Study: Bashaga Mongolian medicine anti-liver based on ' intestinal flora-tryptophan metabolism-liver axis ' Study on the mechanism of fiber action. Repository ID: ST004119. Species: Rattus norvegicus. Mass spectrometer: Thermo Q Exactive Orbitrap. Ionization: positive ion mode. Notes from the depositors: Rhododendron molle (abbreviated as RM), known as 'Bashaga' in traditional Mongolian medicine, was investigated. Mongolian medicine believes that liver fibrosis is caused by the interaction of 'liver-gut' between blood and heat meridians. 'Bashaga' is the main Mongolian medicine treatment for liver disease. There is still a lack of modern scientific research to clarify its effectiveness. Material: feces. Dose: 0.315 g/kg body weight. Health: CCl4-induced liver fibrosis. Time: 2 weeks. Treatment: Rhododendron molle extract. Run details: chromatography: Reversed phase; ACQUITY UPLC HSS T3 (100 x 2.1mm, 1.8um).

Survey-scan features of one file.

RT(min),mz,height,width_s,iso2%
2.73,272.1605,6.9e5,19,-
2.73,254.1134,6.9e5,8,-
2.73,150.0776,6.7e5,15,-
2.73,316.1501,6.6e5,10,-
2.73,268.1544,6.5e5,23,-
2.73,375.1899,6.5e5,10,-
2.73,128.0708,6.5e5,19,-
2.73,291.1379,6.4e5,8,-
2.73,202.1187,6.3e5,15,-
2.73,305.1344,6.2e5,17,-
2.73,116.0710,6.1e5,32,-
2.73,234.0984,5.9e5,17,-
2.73,197.0925,5.7e5,15,-
2.73,294.1449,5.5e5,17,-
2.73,258.1338,5.5e5,19,-
2.73,327.1552,5.5e5,19,-
2.73,286.1286,5.4e5,17,-
2.73,301.1506,5.1e5,30,-
2.73,224.1394,5.1e5,13,-
2.73,218.1023,5.0e5,11,-
2.73,317.1706,4.9e5,13,-
2.73,167.0700,4.8e5,15,-
2.73,167.0815,4.8e5,13,-
2.73,333.1656,4.6e5,23,-
2.73,276.1443,4.6e5,17,-
2.73,142.0864,4.5e5,25,-
2.73,120.0659,4.5e5,8,-
2.73,180.0656,4.4e5,23,-
2.73,142.0613,4.3e5,8,-
2.73,228.0868,4.2e5,23,-
2.73,274.0922,4.1e5,8,-
2.73,276.1555,4.1e5,11,-
2.73,282.1195,4.0e5,8,-
2.73,201.0872,3.8e5,13,-
2.73,222.0874,3.8e5,11,-
2.73,318.1549,3.7e5,13,-
2.73,157.0973,3.7e5,8,-
2.73,231.0975,3.4e5,6,-
2.73,189.1599,3.1e5,8,-
2.73,328.1867,2.9e5,30,-
2.77,138.0550,2.5e6,10,-
2.77,123.0443,2.4e6,10,-
2.77,227.1390,2.2e6,13,-
2.77,147.0442,1.9e6,8,-
2.77,186.0762,1.8e6,17,-
2.77,119.0494,1.8e6,6,-
2.77,218.0846,1.7e6,8,-
2.77,170.0813,1.7e6,19,-
2.77,172.1081,1.6e6,8,-
2.77,257.1496,1.5e6,13,-
2.77,195.1130,1.3e6,15,-
2.77,211.1078,1.3e6,19,-
2.77,291.1550,1.2e6,10,-
2.77,202.1439,1.2e6,15,-
2.77,245.1497,1.2e6,15,-
2.77,213.1235,1.2e6,15,-
2.77,298.1762,1.2e6,10,-
2.77,188.1282,1.1e6,15,-
2.77,273.1445,1.1e6,17,-
2.77,342.1660,9.9e5,13,-
2.77,242.1024,9.8e5,19,-
2.77,244.1292,9.6e5,15,-
2.77,246.1448,9.5e5,15,-
2.77,227.1026,9.1e5,17,-
2.77,286.1398,9.0e5,13,-
2.77,287.1238,8.8e5,15,-
2.77,260.1970,8.8e5,10,-
2.77,126.0552,8.1e5,13,-
2.77,237.1234,7.7e5,19,-
2.77,268.1040,7.5e5,10,-
2.77,201.1235,7.1e5,15,-
2.77,314.1710,6.0e5,15,-
2.77,270.0973,5.9e5,15,-
2.77,312.1553,5.9e5,17,-
2.77,282.1336,5.7e5,23,-
2.77,302.1346,5.5e5,10,-
2.77,287.1601,5.4e5,30,-
2.77,262.1287,5.4e5,17,-
2.77,214.1438,5.3e5,10,-
2.77,219.1341,5.1e5,19,-
2.77,187.1443,5.1e5,8,-
2.77,300.1446,4.8e5,15,-
2.77,266.1864,4.7e5,8,-
2.77,150.0552,4.6e5,31,-
2.77,268.1181,4.6e5,27,-
2.77,114.0666,4.6e5,17,-
2.77,319.1500,4.3e5,17,-
2.77,325.1395,4.2e5,17,-
2.77,261.1809,3.9e5,10,-
2.77,246.1236,3.7e5,8,-
2.77,125.0712,3.5e5,19,-
2.77,243.0976,3.3e5,17,-
2.77,254.1498,3.2e5,25,-
2.77,172.0605,3.2e5,13,-
2.77,285.1081,3.1e5,13,-
2.80,224.1282,2.4e6,10,-
2.80,190.1439,2.4e6,8,-
2.80,257.1132,2.2e6,13,-
2.80,240.0866,2.2e6,13,-
2.80,194.1178,2.2e6,8,-
2.80,167.1180,2.1e6,8,-
2.80,261.1446,2.0e6,10,-
2.80,137.1074,1.7e6,8,-
2.80,229.1185,1.5e6,13,-
2.80,194.0813,1.5e6,13,-
2.80,300.1918,1.5e6,10,-
2.80,144.0657,1.5e6,13,-
2.80,294.1182,1.1e6,10,-
2.80,198.0763,1.0e6,17,-
2.80,253.0820,9.7e5,10,-
2.80,240.1342,9.6e5,10,-
2.80,212.1030,8.2e5,13,-
2.80,274.1397,8.2e5,13,-
2.80,121.0651,8.2e5,8,-
2.80,230.1025,8.1e5,15,-
2.80,313.1759,8.1e5,17,-
2.80,324.1918,8.0e5,10,-
2.80,256.1293,7.9e5,15,-
2.80,342.1547,7.6e5,13,-
2.80,271.1291,7.6e5,19,-
2.80,218.1388,7.4e5,27,-
2.80,182.0677,7.3e5,13,-
2.80,303.1551,6.9e5,13,-
2.80,221.1284,6.8e5,23,-
2.80,284.1607,6.6e5,17,-
2.80,258.1449,6.6e5,13,-
2.80,210.0762,6.5e5,17,-
2.80,310.1762,6.4e5,17,-
2.80,127.0392,6.3e5,17,-
2.80,151.0616,6.2e5,15,-
2.80,296.1606,6.0e5,29,-
2.80,216.1596,5.9e5,13,-
2.80,232.1181,5.8e5,25,-
2.80,282.1449,5.7e5,17,-
2.80,399.1762,5.7e5,10,-
2.80,259.1653,5.4e5,15,-
2.80,270.1450,5.3e5,17,-
2.80,270.1337,5.3e5,25,-
2.80,190.0711,5.3e5,10,-
2.80,228.1232,4.9e5,27,-
2.80,262.1108,4.8e5,10,-
2.80,185.0923,4.7e5,8,-
2.80,111.0445,4.7e5,23,-
2.80,283.1402,4.7e5,17,-
2.80,207.1130,4.7e5,19,-
2.80,285.1556,4.6e5,15,-
2.80,288.1554,4.5e5,17,-
2.80,180.0882,4.4e5,10,-
2.80,353.1710,4.4e5,19,-
2.80,340.1866,4.1e5,25,-
2.80,251.1026,3.9e5,27,-
2.80,330.1658,3.9e5,13,-
2.80,216.0868,3.8e5,21,-
2.80,255.0977,3.7e5,21,-
2.80,382.1972,3.6e5,23,-
2.80,242.1388,3.5e5,21,-
2.80,170.1176,3.5e5,11,-
2.80,236.1031,3.5e5,23,-
2.80,280.1293,3.2e5,17,-
2.80,248.1033,3.2e5,13,-
2.80,343.1499,3.1e5,21,-
2.80,198.1237,3.0e5,23,-
2.80,173.1287,3.0e5,19,-
2.80,138.0915,2.5e5,17,-
2.80,329.1343,2.5e5,10,-
2.84,182.1290,2.0e6,8,-
2.84,180.1021,2.0e6,13,-
2.84,362.1598,1.8e6,8,-
2.84,148.0394,1.5e6,10,-
2.84,215.1392,1.5e6,13,-
2.84,183.0515,1.4e6,6,-
2.84,355.1865,1.4e6,13,-
2.84,214.1187,1.1e6,15,-
2.84,241.1182,9.5e5,17,-
2.84,264.1342,9.3e5,17,-
2.84,238.1074,9.2e5,13,-
2.84,169.0973,8.0e5,17,-
2.84,242.1135,7.8e5,19,-
2.84,269.1134,7.6e5,13,-
2.84,260.1494,7.6e5,15,-
2.84,253.1185,7.1e5,25,-
2.84,268.1295,7.1e5,15,-
2.84,183.1130,6.5e5,17,-
2.84,354.2024,6.3e5,15,-
2.84,216.1344,6.3e5,15,-
2.84,265.1182,6.2e5,17,-
2.84,300.1554,5.7e5,15,-
2.84,208.0969,5.7e5,13,-
2.84,266.1250,5.0e5,8,-
2.84,239.1027,4.9e5,13,-
2.84,326.1710,4.9e5,17,-
2.84,266.1500,4.8e5,19,-
2.84,301.1396,4.7e5,17,-
2.84,172.0969,4.5e5,21,-
2.84,193.0974,4.3e5,15,-
2.84,341.1711,4.1e5,23,-
2.84,209.0923,4.0e5,30,-
2.84,328.1503,3.9e5,10,-
2.84,281.1134,3.9e5,17,-
2.84,357.1658,3.7e5,15,-
2.84,298.1399,3.3e5,23,-
2.84,122.0603,2.4e5,61,-
2.84,356.1815,2.2e5,19,-
2.87,280.1657,2.3e6,11,-
2.87,160.0759,2.2e6,8,-
2.87,254.1388,2.0e6,11,-
2.87,225.1234,1.8e6,19,-
2.87,228.1344,1.5e6,13,-
2.87,281.1497,1.5e6,17,-
2.87,324.1806,1.3e6,8,-
2.87,217.1548,1.3e6,13,-
2.87,253.1547,1.2e6,13,-
2.87,256.1181,1.1e6,15,-
2.87,285.1446,1.0e6,17,-
2.87,241.1547,6.6e5,19,-
2.87,154.0864,6.6e5,15,-
2.87,252.1230,6.3e5,19,-
2.87,147.1129,6.2e5,21,-
2.87,294.1813,5.8e5,15,-
2.87,235.1075,5.2e5,8,-
2.87,204.1239,5.2e5,19,-
2.87,266.1386,5.2e5,17,-
2.87,263.1027,5.0e5,13,-
2.87,185.1286,4.8e5,19,-
2.87,318.1659,4.5e5,15,-
2.87,211.1442,4.5e5,30,-
2.87,249.1233,4.3e5,26,-
2.87,112.9672,4.1e5,68,-
2.87,339.1552,3.8e5,26,-
2.87,299.1243,3.8e5,30,-
2.87,286.1762,3.7e5,27,-
2.87,125.9866,3.5e5,21,-
2.87,332.1814,3.4e5,13,-
2.87,298.1651,3.1e5,13,-
2.87,334.1403,3.0e5,15,-
2.87,308.1604,2.9e5,13,-
2.87,346.1972,2.9e5,15,-
2.87,238.1186,2.7e5,15,-
2.87,129.0549,2.3e5,15,-
2.91,248.1143,2.2e6,11,-
2.91,111.9688,2.1e6,57,-
2.91,251.1390,1.4e6,17,-
2.91,234.1238,1.3e6,11,-
2.91,265.1547,1.3e6,23,-
2.91,208.1334,1.3e6,11,-
2.91,154.0500,1.1e6,8,-
2.91,181.1337,9.4e5,13,-
2.91,279.1340,9.0e5,17,-
2.91,295.1291,7.0e5,23,-
2.91,110.5220,6.6e5,15,-
2.91,238.1438,5.3e5,11,-
2.91,213.0871,4.8e5,19,-
2.91,323.1601,4.7e5,26,-
2.91,278.1501,4.6e5,13,-
2.91,139.0755,4.6e5,21,-
2.91,364.2230,4.5e5,8,-
2.91,276.1341,4.2e5,21,-
2.91,214.1076,4.2e5,34,-
2.91,100.5105,4.0e5,34,-
2.91,293.1494,3.9e5,21,-
2.91,284.1245,3.8e5,19,-
2.91,313.1394,3.7e5,28,-
2.91,117.9599,3.7e5,42,-
2.91,237.0870,3.6e5,17,-
2.91,331.1502,3.3e5,13,-
2.91,282.1814,3.1e5,19,-
2.91,244.1544,3.1e5,10,-
2.91,310.1397,3.0e5,23,-
2.91,176.9595,2.9e5,21,-
2.91,338.1710,2.8e5,26,-
2.91,307.1292,2.7e5,15,-
2.91,320.1608,2.7e5,19,-
2.91,293.1133,2.4e5,11,-
2.94,336.1554,2.5e6,8,-
2.94,118.0655,1.4e6,19,-
2.94,200.0919,9.6e5,11,-
2.94,260.1605,8.8e5,11,-
2.94,149.0599,7.5e5,9,-
2.94,206.1177,7.3e5,6,-
2.94,343.1867,5.7e5,21,-
2.94,199.1442,5.6e5,19,-
2.94,355.1503,5.6e5,13,-
2.94,219.1130,4.6e5,13,-
2.94,309.1446,4.6e5,21,-
2.94,242.1501,4.5e5,11,-
2.94,344.1814,3.6e5,25,-
2.94,322.1761,3.5e5,30,-
2.94,337.1759,3.3e5,21,-
2.94,360.2130,3.1e5,19,-
2.94,315.1915,2.7e5,9,-
2.94,324.1553,2.4e5,15,-
2.94,213.1600,2.4e5,9,-
2.98,283.1653,1.8e6,13,-
2.98,202.1075,9.4e5,23,-
2.98,148.1122,8.1e5,9,-
2.98,233.1496,6.9e5,25,-
2.98,314.2074,6.7e5,9,-
2.98,131.0494,6.1e5,9,-
2.98,348.1555,6.0e5,13,-
2.98,267.1703,5.5e5,19,-
2.98,195.0655,4.3e5,19,-
2.98,220.1084,3.9e5,9,-
2.98,362.2074,3.5e5,11,-
2.98,125.0600,2.1e5,15,-
3.01,128.1436,2.5e6,11,-
3.01,229.1548,2.3e6,13,-
3.01,244.1182,9.1e5,17,-
3.01,184.0970,7.9e5,21,-
3.01,198.1127,6.4e5,15,-
3.01,218.0926,5.9e5,15,-
3.01,233.1286,5.6e5,11,-
3.01,331.2228,5.0e5,11,-
3.01,236.1281,4.8e5,17,-
3.01,362.1711,4.1e5,11,-
3.01,366.1659,3.8e5,17,-
3.01,155.0705,3.6e5,17,-
3.01,232.1083,3.6e5,13,-
3.01,183.0766,3.5e5,32,-
3.01,364.1868,3.0e5,15,-
3.01,335.1240,2.4e5,13,-
3.01,443.2751,2.1e5,9,-
3.05,206.0450,2.1e6,11,-
3.05,237.1599,2.0e6,15,-
3.05,165.9831,1.6e6,56,-
3.05,196.1447,1.3e6,11,-
3.05,110.5222,1.3e6,9,-
3.05,250.2014,1.3e6,11,-
3.05,257.1860,8.1e5,6,-
3.05,140.0707,8.0e5,21,-
3.05,114.9645,7.7e5,46,-
3.05,228.0690,7.1e5,9,-
3.05,339.1916,6.4e5,17,-
3.05,178.9909,6.0e5,49,-
3.05,216.1232,5.4e5,32,-
3.05,291.1339,4.9e5,15,-
3.05,235.1441,4.9e5,19,-
3.05,304.1868,4.7e5,9,-
3.05,284.1493,4.3e5,25,-
3.05,327.1916,3.9e5,26,-
3.05,250.1438,3.8e5,13,-
3.05,391.1865,3.7e5,9,-
3.05,130.0654,3.5e5,11,-
3.05,277.1548,2.9e5,13,-
3.05,191.1180,2.7e5,17,-
3.05,295.2016,2.7e5,9,-
3.05,138.4801,2.7e5,36,-
3.05,296.1970,2.3e5,13,-
3.05,113.9599,2.3e5,19,-
3.05,318.1453,2.2e5,9,-
3.05,155.9873,2.0e5,26,-
3.08,231.1705,1.4e6,13,-
3.08,303.0065,1.1e6,6,-
3.08,190.0500,9.4e5,11,-
3.08,172.5203,8.8e5,6,-
3.08,207.0767,7.7e5,9,-
3.08,183.1018,7.6e5,11,-
3.08,381.2273,6.6e5,21,-
3.08,281.1861,6.1e5,11,-
3.08,254.1025,4.2e5,30,-
3.08,252.1595,2.8e5,11,-
3.12,305.1708,2.2e6,13,-
3.12,297.1810,1.5e6,11,-
3.12,171.9931,1.5e6,51,-
3.12,146.0603,1.4e6,9,-
3.12,319.1655,1.1e6,11,-
3.12,230.0483,1.0e6,6,-
3.12,345.1810,7.9e5,6,-
3.12,146.1178,7.8e5,11,-
3.12,311.1603,7.6e5,30,-
3.12,383.1813,7.4e5,11,-
3.12,165.0913,5.3e5,13,-
3.12,195.9936,5.2e5,51,-
3.12,311.1965,4.5e5,13,-
3.12,305.1497,3.3e5,26,-
3.12,324.2172,3.2e5,9,-
3.12,338.2073,3.1e5,23,-
3.12,262.1650,3.0e5,15,-
3.12,132.0811,2.6e5,9,-
3.12,334.1764,2.5e5,13,-
3.12,303.1342,2.2e5,17,-
3.12,291.1704,1.8e5,15,-
3.16,309.1810,2.4e6,9,-
3.16,220.1545,2.2e6,9,-
3.16,234.1239,2.2e6,9,-
3.16,248.1494,1.7e6,9,-
3.16,385.1759,1.6e6,9,-
3.16,190.1341,1.5e6,7,-
3.16,260.1031,1.1e6,7,-
3.16,168.0657,1.0e6,9,-
3.16,249.1598,9.8e5,9,-
3.16,134.0966,9.1e5,9,-
3.16,172.9565,7.8e5,26,-
3.16,457.1969,7.5e5,7,-
3.16,335.1602,6.8e5,13,-
3.16,199.9755,6.8e5,23,-
3.16,263.1391,6.8e5,11,-
3.16,278.1137,6.1e5,13,-
3.16,376.1392,5.7e5,9,-
3.16,307.1653,5.5e5,11,-
3.16,349.1758,4.6e5,22,-
